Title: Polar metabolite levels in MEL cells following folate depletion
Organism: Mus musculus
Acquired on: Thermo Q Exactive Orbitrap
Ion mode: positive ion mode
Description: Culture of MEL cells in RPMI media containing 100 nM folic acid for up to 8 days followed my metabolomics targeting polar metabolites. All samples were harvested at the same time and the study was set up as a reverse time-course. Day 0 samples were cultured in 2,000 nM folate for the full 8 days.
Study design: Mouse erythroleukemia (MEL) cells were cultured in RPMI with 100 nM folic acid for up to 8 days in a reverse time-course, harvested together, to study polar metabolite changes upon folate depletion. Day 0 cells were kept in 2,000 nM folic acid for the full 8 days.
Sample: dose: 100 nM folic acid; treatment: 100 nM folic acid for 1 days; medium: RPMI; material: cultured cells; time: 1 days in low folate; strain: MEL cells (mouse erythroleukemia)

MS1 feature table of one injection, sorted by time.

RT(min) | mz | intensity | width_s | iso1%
19.23 | 487.366 | 1.5e5 | 7 | -
19.23 | 688.301 | 1.3e5 | 6 | -
19.23 | 398.872 | 1.2e5 | 10 | -
19.23 | 235.015 | 1.2e5 | 9 | -
19.23 | 274.790 | 8.6e4 | 7 | -
19.25 | 115.123 | 4.1e5 | 441 | -
19.25 | 540.348 | 2.5e5 | 7 | -
19.25 | 708.311 | 2.5e5 | 9 | -
19.25 | 560.357 | 2.2e5 | 6 | -
19.25 | 250.948 | 2.0e5 | 14 | -
19.25 | 484.843 | 2.0e5 | 36 | -
19.25 | 542.321 | 1.7e5 | 3 | -
19.25 | 656.831 | 1.6e5 | 9 | -
19.25 | 719.802 | 1.1e5 | 6 | -
19.25 | 316.188 | 6.7e4 | 10 | -
19.28 | 128.914 | 5.4e5 | 11 | -
19.28 | 128.963 | 2.0e5 | 10 | -
19.28 | 292.920 | 1.1e5 | 4 | -
19.28 | 467.842 | 9.2e4 | 10 | -
19.28 | 254.932 | 8.2e4 | 4 | -
19.28 | 315.906 | 8.2e4 | 4 | -
19.28 | 356.897 | 6.6e4 | 6 | -
19.30 | 168.939 | 2.9e5 | 13 | -
19.30 | 128.943 | 2.6e5 | 6 | -
19.30 | 678.783 | 1.8e5 | 9 | -
19.30 | 480.821 | 1.4e5 | 3 | -
19.30 | 518.366 | 9.3e4 | 6 | -
19.30 | 456.366 | 7.6e4 | 4 | -
19.33 | 128.962 | 4.8e5 | 16 | -
19.33 | 129.001 | 2.5e5 | 10 | -
19.33 | 635.321 | 1.7e5 | 6 | -
19.33 | 307.896 | 1.4e5 | 17 | -
19.33 | 211.952 | 9.8e4 | 10 | -
19.33 | 542.823 | 8.3e4 | 4 | -
19.33 | 378.905 | 7.3e4 | 17 | -
19.33 | 360.890 | 7.3e4 | 9 | -
19.33 | 485.829 | 6.6e4 | 4 | -
19.33 | 261.121 | 5.7e4 | 4 | -
19.33 | 401.898 | 5.5e4 | 6 | -
19.35 | 168.940 | 2.4e5 | 14 | -
19.35 | 128.905 | 2.3e5 | 11 | -
19.35 | 292.908 | 1.6e5 | 31 | -
19.35 | 235.013 | 1.1e5 | 11 | -
19.35 | 478.835 | 1.1e5 | 10 | -
19.35 | 261.130 | 8.3e4 | 4 | -
19.35 | 464.843 | 8.1e4 | 7 | -
19.35 | 414.374 | 7.2e4 | 4 | -
19.37 | 312.907 | 2.3e5 | 15 | -
19.37 | 444.851 | 2.1e5 | 42 | -
19.37 | 162.953 | 1.9e5 | 30 | -
19.37 | 837.727 | 1.3e5 | 6 | -
19.37 | 747.828 | 1.2e5 | 6 | -
19.37 | 783.776 | 1.1e5 | 7 | -
19.37 | 72.758 | 8.2e4 | 6 | -
19.37 | 531.329 | 6.7e4 | 3 | -
19.37 | 524.837 | 6.2e4 | 6 | -
19.37 | 169.004 | 5.8e4 | 9 | -
19.38 | 414.849 | 8.7e4 | 20 | -
19.40 | 308.885 | 1.8e5 | 23 | -
19.40 | 226.936 | 1.7e5 | 23 | -
19.40 | 120.972 | 9.4e4 | 23 | -
19.40 | 175.119 | 8.4e4 | 14 | -
19.40 | 256.058 | 7.4e4 | 5 | -
19.40 | 166.975 | 7.4e4 | 7 | -
19.40 | 528.835 | 6.2e4 | 6 | -
19.40 | 329.890 | 6.1e4 | 4 | -
19.42 | 173.078 | 7.1e4 | 9 | -
19.44 | 180.964 | 2.9e5 | 24 | -
19.44 | 186.944 | 1.8e5 | 20 | -
19.44 | 866.758 | 1.1e5 | 4 | -
19.44 | 250.933 | 6.1e4 | 7 | -
19.44 | 111.055 | 5.3e4 | 27 | -
19.47 | 128.963 | 1.4e5 | 6 | -
19.47 | 536.842 | 5.9e4 | 4 | -
19.47 | 704.805 | 5.4e4 | 6 | -
19.47 | 272.915 | 5.4e4 | 13 | -
19.47 | 547.833 | 5.4e4 | 9 | -
19.47 | 136.021 | 5.3e4 | 17 | -
19.49 | 206.943 | 2.2e5 | 24 | -
19.49 | 136.950 | 9.0e4 | 13 | -
19.49 | 651.825 | 7.2e4 | 9 | -
19.49 | 600.816 | 6.6e4 | 6 | -
19.49 | 598.842 | 5.9e4 | 7 | -
19.49 | 838.766 | 5.5e4 | 6 | -
19.52 | 140.971 | 5.5e5 | 23 | -
19.52 | 162.929 | 1.9e5 | 23 | -
19.52 | 670.803 | 1.4e5 | 10 | -
19.52 | 586.820 | 1.4e5 | 12 | -
19.52 | 652.765 | 1.1e5 | 11 | -
19.52 | 674.747 | 1.0e5 | 9 | -
19.52 | 692.783 | 9.8e4 | 12 | -
19.52 | 589.824 | 7.9e4 | 6 | -
19.52 | 754.781 | 6.2e4 | 6 | -
19.52 | 816.784 | 5.8e4 | 7 | -
19.52 | 396.874 | 2.5e5 | 12 | -
19.54 | 462.820 | 5.6e5 | 10 | 7
19.54 | 568.784 | 2.8e5 | 12 | -
19.54 | 502.812 | 2.7e5 | 10 | -
19.54 | 502.838 | 2.4e5 | 10 | -
19.54 | 564.838 | 1.5e5 | 12 | -
